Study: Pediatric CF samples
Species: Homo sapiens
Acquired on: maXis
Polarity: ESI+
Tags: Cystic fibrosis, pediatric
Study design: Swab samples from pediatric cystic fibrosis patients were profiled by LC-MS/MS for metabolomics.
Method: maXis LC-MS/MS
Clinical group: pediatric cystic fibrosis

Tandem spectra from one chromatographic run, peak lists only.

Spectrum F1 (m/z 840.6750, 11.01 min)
111.115 3
115.072 4
117.085 9
133.081 7
135.112 3
175.127 5
177.167 3
215.143 3
227.155 2
227.198 100
228.198 9
233.177 5
255.231 3
271.222 4
271.263 4
277.220 3
309.278 4
315.251 3
337.098 3
364.247 2
365.138 5
389.239 3
438.287 6
447.290 6
505.352 2
525.380 3
525.833 4
619.400 3
679.467 3
721.338 3
795.543 5
796.552 3
837.570 3
838.564 4
838.608 7
840.675 24

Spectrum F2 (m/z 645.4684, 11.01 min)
99.076 6
109.099 10
121.063 7
124.084 6
147.184 6
151.065 6
193.187 7
228.178 8
233.115 6
263.236 5
283.263 9
303.223 5
317.161 10
331.147 6
333.162 35
334.166 11
335.180 8
337.101 7
359.177 12
359.214 6
361.196 24
363.262 20
385.238 18
386.233 11
387.257 9
389.231 6
431.371 7
447.298 8
627.489 7
642.454 8
642.547 8
642.641 8
643.440 30
643.557 7
643.610 6
645.472 100

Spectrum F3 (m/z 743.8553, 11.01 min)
115.071 25
117.086 71
157.119 59
159.132 33
175.129 100
186.121 56
197.111 34
206.138 23
215.162 33
233.172 65
234.175 22
244.162 30
262.252 28
263.250 25
273.193 23
313.198 27
389.248 41
409.259 46
447.292 32
467.304 40
467.807 21
505.338 67
506.333 31
544.508 37
562.510 66
563.370 62
621.425 59
622.414 34
679.458 59
680.450 35
724.573 34
725.574 22
737.494 46
738.498 28
741.515 59
741.568 72

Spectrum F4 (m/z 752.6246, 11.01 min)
129.088 3
134.082 3
195.134 4
215.140 3
227.159 3
227.198 100
228.203 22
243.106 3
253.211 4
259.133 3
262.190 4
269.143 3
270.183 3
271.091 3
271.226 3
272.261 3
283.265 3
293.183 3
295.259 4
311.293 8
312.300 6
361.233 3
386.271 3
411.357 4
427.284 7
447.422 3
483.301 3
496.324 3
615.531 8
716.662 3
721.504 3
748.560 4
749.530 3
749.590 8
750.547 3
752.623 6

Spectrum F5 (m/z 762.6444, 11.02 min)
109.096 7
111.088 4
135.109 4
145.099 4
151.143 4
152.118 4
158.125 3
158.961 4
167.106 4
171.113 5
179.071 3
283.170 4
307.260 100
308.270 10
309.168 3
309.276 8
323.254 41
324.262 11
337.103 11
338.227 3
351.286 5
369.355 4
397.384 4
417.225 3
445.236 8
446.237 6
466.296 4
584.504 4
614.520 3
758.568 3
758.619 5
759.537 14
759.574 10
759.618 5
760.539 7
760.998 3

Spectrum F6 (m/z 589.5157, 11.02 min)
83.079 3
95.081 6
121.097 6
135.113 3
149.131 4
151.082 3
166.160 3
217.120 3
225.245 4
240.198 3
245.148 5
265.250 5
266.262 3
269.129 4
275.164 7
276.167 4
278.140 3
301.178 5
302.181 3
303.161 7
305.169 42
306.176 9
307.181 7
319.188 21
323.297 5
325.227 3
330.214 4
333.203 25
333.271 18
334.200 4
334.272 3
586.551 3
587.427 13
587.468 12
587.543 7
589.515 100

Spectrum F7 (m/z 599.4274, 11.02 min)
95.081 3
109.097 3
123.076 5
123.113 3
135.114 4
145.098 4
151.108 8
152.112 5
159.074 10
163.106 4
179.103 8
183.113 3
201.085 3
201.220 3
205.157 4
217.117 4
261.182 5
265.251 5
285.240 3
301.180 4
315.154 8
316.161 4
317.167 3
317.213 4
319.185 100
342.211 3
343.221 8
411.361 10
412.367 4
443.348 94
444.352 23
445.363 4
485.359 14
486.365 7
597.485 9
599.423 11

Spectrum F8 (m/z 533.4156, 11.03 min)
93.066 6
99.038 4
157.097 6
159.081 4
175.150 5
177.085 5
190.089 5
213.162 3
221.114 4
233.077 7
249.138 5
250.246 3
292.004 6
306.273 4
325.188 6
503.368 4
530.414 4
530.443 5
531.380 6
531.411 4
533.416 100

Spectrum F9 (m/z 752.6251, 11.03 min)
85.099 3
145.098 3
155.065 2
177.105 5
178.124 2
215.139 3
217.116 2
219.084 2
227.198 100
228.197 8
228.231 2
267.174 2
297.197 2
305.242 3
325.223 3
395.305 2
425.268 3
461.280 2
497.327 2
509.395 3
615.533 6
616.537 4
748.581 2
749.560 4
749.611 3
750.583 5
752.617 12

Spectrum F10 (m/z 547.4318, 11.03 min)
97.097 4
101.055 6
147.081 4
147.110 3
157.095 4
159.113 5
165.111 4
177.124 4
199.166 22
223.129 22
228.201 4
233.112 29
235.128 100
236.133 27
237.132 4
255.225 4
261.142 7
262.248 4
263.162 4
266.277 4
284.258 6
290.173 5
291.203 3
319.229 4
337.102 23
338.104 8
353.269 4
369.218 5
418.323 6
486.325 4
488.385 4
529.505 4
544.394 3
545.316 6
545.412 21
547.430 43

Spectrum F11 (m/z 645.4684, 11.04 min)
85.101 8
151.106 9
235.131 7
259.125 6
283.260 11
299.271 7
301.177 10
307.261 6
315.160 7
326.201 7
327.280 6
333.167 31
333.206 7
333.272 12
335.179 12
335.328 9
336.347 8
345.202 10
359.181 6
359.212 12
361.195 24
363.210 7
363.267 22
366.133 7
385.234 15
386.243 16
387.262 12
389.224 23
437.365 9
574.491 6
642.432 10
642.492 12
642.546 8
643.443 28
643.561 17
645.466 100

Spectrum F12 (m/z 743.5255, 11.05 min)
99.075 25
108.081 33
115.070 45
117.087 94
118.091 27
157.119 60
175.130 100
186.124 25
215.144 47
233.171 84
244.162 41
273.192 19
291.217 36
292.213 25
302.206 25
337.099 20
367.269 21
380.246 26
380.749 25
389.248 40
390.256 21
409.270 23
447.296 30
467.306 25
468.305 20
496.328 32
505.331 66
554.382 22
562.515 27
563.376 70
621.428 21
679.455 41
724.574 24
737.508 34
740.571 27
741.534 57

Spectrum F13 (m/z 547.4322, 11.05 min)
94.068 3
111.076 5
113.014 3
137.094 6
138.056 6
145.095 3
161.053 3
161.132 5
199.162 10
200.170 3
215.057 4
232.111 3
232.144 5
233.116 9
235.129 100
236.130 13
243.196 4
249.139 3
261.142 15
262.263 3
274.260 3
279.227 5
291.153 3
291.235 4
337.051 3
337.100 13
338.128 5
381.145 4
418.350 5
485.349 3
504.186 3
544.407 3
545.412 16
545.541 4
547.432 34

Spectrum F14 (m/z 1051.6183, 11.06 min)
112.077 3
136.119 3
165.086 3
226.955 3
242.176 5
245.231 3
289.290 3
309.196 3
311.077 4
382.167 3
389.219 4
398.268 3
453.001 3
453.051 9
473.321 3
501.336 3
509.089 6
534.371 3
584.164 3
639.234 3
640.231 6
678.275 3
696.286 5
769.370 3
770.355 3
799.565 4
825.399 3
932.630 3
959.872 3
987.495 3
1001.755 3
1047.728 7
1048.200 4
1048.843 3
1049.605 17
1051.620 100

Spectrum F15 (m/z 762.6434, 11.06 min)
79.050 6
133.083 6
151.117 6
177.114 10
179.078 6
184.069 15
191.099 6
206.124 7
209.156 8
233.114 7
239.154 7
249.112 6
249.141 7
284.158 7
289.255 9
291.186 6
305.246 6
307.260 100
308.263 23
309.275 13
323.253 46
324.274 6
337.100 9
349.271 6
409.240 7
445.227 12
446.232 6
497.319 6
543.348 6
545.415 9
625.467 6
758.589 16
759.560 12
760.545 15
760.601 18
762.639 13

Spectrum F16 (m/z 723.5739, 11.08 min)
87.039 4
121.102 4
127.155 4
135.036 4
149.089 4
158.107 4
183.097 6
189.098 4
189.160 4
201.159 4
213.164 6
229.133 4
245.083 4
248.129 4
259.166 5
262.252 12
267.150 4
278.185 4
307.261 4
324.275 4
339.270 4
412.373 6
439.290 4
441.283 4
447.369 4
528.510 4
545.503 5
629.084 4
655.482 7
670.547 5
719.538 7
720.498 6
721.487 4
721.558 43
721.698 4
723.572 100

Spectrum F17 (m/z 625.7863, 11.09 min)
99.074 9
115.070 26
117.087 54
157.118 42
175.128 38
186.120 26
211.089 54
215.143 18
233.171 44
244.165 12
279.195 9
291.212 24
313.197 9
323.253 12
331.206 21
349.250 10
371.236 11
380.245 12
389.248 31
390.255 10
395.366 9
409.262 25
438.281 15
447.290 54
448.294 16
467.309 14
503.317 11
505.328 38
506.342 13
525.348 9
561.355 10
563.371 24
564.370 10
621.415 42
622.419 14
623.465 100

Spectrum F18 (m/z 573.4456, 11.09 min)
93.067 6
111.115 5
131.077 4
137.100 4
145.099 8
147.116 4
149.099 3
161.129 5
173.125 5
175.106 3
227.212 5
243.132 3
247.234 4
259.128 8
261.106 13
261.142 100
262.152 33
263.120 3
276.197 4
289.176 13
290.182 4
303.157 3
303.227 3
315.183 4
317.201 6
317.283 5
319.228 10
329.246 3
337.101 35
365.131 9
411.356 12
422.339 4
431.271 3
549.097 3
570.507 3
573.446 34

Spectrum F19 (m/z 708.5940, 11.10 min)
133.080 3
151.106 3
227.197 64
228.199 10
243.099 2
257.240 2
267.138 2
309.271 2
311.294 6
312.295 4
313.268 12
321.256 4
322.258 3
339.265 3
365.133 100
366.136 19
367.141 3
395.232 2
427.298 2
705.488 3
706.506 3
708.597 5

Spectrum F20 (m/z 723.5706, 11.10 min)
93.064 3
125.077 5
139.105 5
149.098 3
167.102 9
227.190 4
233.078 3
235.125 4
249.183 4
262.251 10
284.297 4
306.180 4
307.254 7
308.260 7
309.267 8
313.263 4
314.272 5
327.234 4
329.250 4
337.096 4
340.274 4
351.213 4
377.234 7
397.379 4
423.363 4
469.296 9
527.381 4
585.430 6
590.518 4
651.488 4
655.493 5
708.569 4
720.518 6
721.555 49
721.653 5
723.573 100

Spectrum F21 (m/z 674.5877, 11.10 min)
87.040 5
95.078 5
109.099 6
119.080 5
121.098 6
134.109 5
149.129 5
154.092 6
177.134 6
195.117 6
245.223 7
251.232 7
263.236 7
266.259 5
307.260 100
308.266 14
309.273 15
321.243 10
323.254 57
324.260 14
325.264 5
335.182 6
337.100 26
359.176 7
361.197 7
365.136 40
377.316 6
389.232 18
390.230 5
391.241 37
587.471 6
605.458 12
607.487 34
608.490 10
671.514 15
672.512 23

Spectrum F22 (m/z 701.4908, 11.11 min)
95.086 8
97.056 9
121.060 8
123.041 11
151.105 9
201.082 8
207.130 9
215.144 8
251.107 9
289.204 8
307.197 9
307.262 20
311.294 41
313.275 20
339.267 10
344.222 13
366.128 9
403.241 11
411.359 8
415.202 24
417.223 82
418.220 13
419.234 11
419.283 8
443.344 36
444.346 12
485.381 9
515.420 10
601.444 12
634.498 10
697.552 9
698.498 24
698.552 18
699.481 34
699.562 18
701.498 100

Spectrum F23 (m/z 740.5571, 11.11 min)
99.075 20
108.081 25
115.071 33
117.088 43
157.118 26
159.135 21
175.129 85
186.116 21
204.154 18
215.139 39
233.172 100
234.180 20
244.164 18
273.185 18
291.211 25
309.271 17
331.216 19
349.257 22
380.243 22
389.253 42
407.302 21
425.313 17
447.289 53
467.304 28
467.814 22
496.323 21
505.326 56
554.374 19
563.373 29
607.488 45
621.402 30
679.449 37
737.498 54
738.503 34
738.596 18
740.559 37

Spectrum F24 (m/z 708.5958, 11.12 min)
89.056 2
117.083 3
149.093 3
167.104 2
173.131 2
177.108 4
227.198 100
228.201 12
229.207 3
243.095 4
283.258 4
311.288 3
313.267 8
365.133 96
366.134 14
367.144 4
431.312 3
453.299 3
692.660 2
705.483 3
705.525 3
706.518 3
708.604 6

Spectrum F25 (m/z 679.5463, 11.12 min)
309.269 2
337.101 45
338.108 12
365.134 100
366.137 20
367.138 4
608.492 4
609.492 3
615.535 2
676.519 2
677.534 11
679.546 42

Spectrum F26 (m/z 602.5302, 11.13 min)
109.098 3
123.113 6
135.114 7
153.128 4
179.101 3
211.200 4
219.207 3
229.213 4
247.239 4
259.161 3
265.252 4
283.259 11
285.238 100
286.247 20
293.204 6
299.251 4
307.226 3
313.273 4
314.273 4
317.168 19
319.185 51
320.185 5
320.234 3
321.238 13
339.286 72
340.291 10
343.226 3
355.280 10
356.287 4
365.130 13
366.130 4
443.341 3
549.485 23
550.490 12
565.481 8
599.460 3

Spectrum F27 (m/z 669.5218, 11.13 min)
133.098 7
145.100 6
149.129 11
153.086 6
173.125 5
227.197 13
228.201 6
229.200 6
249.152 6
261.182 6
283.264 6
307.239 5
309.288 7
323.255 38
325.196 13
326.201 7
343.215 7
365.131 40
383.229 6
385.237 13
386.177 5
386.230 5
387.245 17
389.234 7
411.257 8
413.264 9
463.835 5
551.432 5
605.463 7
607.487 9
608.489 9
665.572 7
666.571 11
667.497 17
667.560 12
669.522 100

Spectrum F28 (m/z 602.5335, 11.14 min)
95.082 3
109.097 7
141.117 3
205.196 3
211.203 8
212.202 3
229.217 4
247.232 4
248.243 2
265.252 5
283.263 10
285.240 100
286.247 14
287.245 8
297.240 4
299.258 5
311.262 3
313.274 10
314.274 3
315.149 2
316.160 3
317.165 5
317.208 2
319.186 35
320.195 4
321.236 6
339.288 51
340.293 10
355.284 4
357.294 3
365.131 4
377.265 3
549.483 30
550.490 7
551.486 3
565.472 6

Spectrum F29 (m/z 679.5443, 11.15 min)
151.108 2
243.091 2
337.101 38
338.110 10
365.134 100
366.137 22
367.141 4
397.281 2
608.491 5
676.516 2
677.527 16
679.543 44

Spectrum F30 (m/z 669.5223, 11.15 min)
125.015 5
129.086 6
149.128 12
161.077 6
195.121 7
205.129 6
217.115 7
221.154 6
227.138 6
227.197 10
283.257 5
307.255 6
323.256 25
324.258 7
325.195 19
330.176 7
359.223 6
365.135 30
383.213 8
385.231 15
386.240 6
387.244 15
388.244 5
389.228 7
413.223 5
467.300 6
469.343 5
535.427 8
605.470 5
607.494 8
629.462 7
666.532 6
666.570 5
667.442 5
667.529 12
669.521 100

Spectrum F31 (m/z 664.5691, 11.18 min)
100.105 6
109.060 3
147.112 3
157.102 3
167.103 3
175.141 3
179.108 3
183.171 3
227.198 100
228.202 21
239.171 3
261.255 3
263.161 4
267.119 3
281.137 4
312.289 7
325.203 6
345.203 4
365.137 14
377.262 5
383.217 5
399.312 3
411.255 3
435.301 3
473.322 4
529.403 3
533.439 3
545.363 3
594.444 3
607.493 5
649.219 3
661.451 5
661.502 7
662.472 4
662.519 6
664.574 7

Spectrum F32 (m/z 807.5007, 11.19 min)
337.103 31
338.107 4
381.261 3
493.383 100
494.386 32
495.394 4

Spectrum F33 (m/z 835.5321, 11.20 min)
115.070 2
158.957 2
159.133 2
175.127 3
177.117 2
365.133 76
366.137 16
381.257 3
493.384 100
494.389 34
495.391 5
833.592 3
833.705 3

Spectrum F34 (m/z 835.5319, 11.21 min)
109.065 4
283.266 2
309.273 8
312.160 2
365.133 85
366.136 22
382.259 3
447.299 2
493.384 100
494.389 29
495.396 10
535.354 2
549.414 3
651.556 2
679.446 3
737.509 3
795.545 3
831.671 2
832.565 3
832.673 3
833.581 3
833.711 2

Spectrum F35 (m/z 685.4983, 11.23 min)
123.120 6
148.042 6
151.106 7
155.099 6
167.061 5
175.102 7
215.168 6
259.120 5
261.090 5
265.233 5
266.121 6
283.254 5
289.149 7
292.213 7
346.329 5
362.239 5
385.236 5
399.217 8
401.228 100
402.228 7
403.242 26
405.246 9
527.410 5
545.409 5
556.452 5
584.414 6
611.466 5
615.532 19
616.526 10
617.439 7
619.475 6
621.500 6
682.544 6
683.434 5
683.524 26
685.506 61

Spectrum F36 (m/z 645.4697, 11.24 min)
117.088 8
133.093 6
139.109 7
157.102 9
175.131 8
197.110 9
233.111 7
283.259 8
285.256 6
313.200 8
318.174 6
333.165 21
335.204 7
335.341 7
345.204 6
359.212 12
361.199 9
378.240 6
387.250 100
388.252 13
389.247 18
390.232 9
400.261 6
403.245 7
409.263 10
447.291 13
503.309 6
505.319 10
507.413 13
561.355 6
563.367 12
621.416 9
642.547 7
642.625 7
643.484 92
645.470 81

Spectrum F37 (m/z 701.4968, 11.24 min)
150.094 6
189.160 8
191.110 7
195.095 6
195.122 6
199.142 7
212.145 6
214.184 6
219.172 6
223.132 11
241.148 7
265.158 7
291.163 7
311.291 22
321.188 7
339.288 7
345.199 7
361.240 7
365.122 6
373.225 6
379.247 7
401.219 6
403.240 8
417.224 53
419.234 14
443.349 20
444.347 12
485.361 7
493.376 9
545.364 6
633.503 10
634.500 8
698.569 9
699.484 19
699.539 14
701.494 100

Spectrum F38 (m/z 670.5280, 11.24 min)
100.108 5
107.082 3
117.082 4
133.084 5
154.162 4
163.101 3
170.078 4
171.097 3
194.167 5
213.105 5
227.201 4
233.230 4
239.153 3
267.159 5
291.227 4
297.167 4
305.251 5
307.262 15
323.258 36
325.196 5
363.251 5
365.132 8
366.136 3
384.220 3
387.212 3
387.255 10
411.249 3
473.346 4
493.403 6
507.396 8
533.426 7
655.565 5
667.490 22
667.565 12
668.494 14
670.530 100

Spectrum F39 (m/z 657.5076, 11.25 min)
79.061 5
123.114 10
177.147 5
185.129 7
245.231 9
247.235 4
259.206 5
263.232 13
265.254 6
303.151 5
307.259 33
308.258 6
311.300 5
321.240 20
322.242 7
323.252 14
337.271 80
338.272 18
339.109 5
339.285 51
340.295 16
345.200 9
373.204 5
373.234 6
375.210 5
377.264 5
379.272 9
387.254 5
403.242 11
406.371 5
589.515 12
601.519 28
602.516 25
655.431 6
655.487 27
657.503 100

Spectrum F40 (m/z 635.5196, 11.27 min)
93.066 3
95.081 6
99.075 3
121.064 3
137.101 3
149.127 8
163.116 3
175.096 3
191.097 3
205.146 3
211.142 3
214.249 2
233.108 3
243.202 3
283.262 4
297.240 3
325.198 13
337.104 7
337.276 12
338.276 7
339.289 21
355.239 3
355.282 3
383.216 3
411.362 11
412.371 3
483.379 4
496.327 3
578.493 2
601.517 10
602.526 3
632.444 3
632.484 3
632.538 3
633.500 57
635.521 100
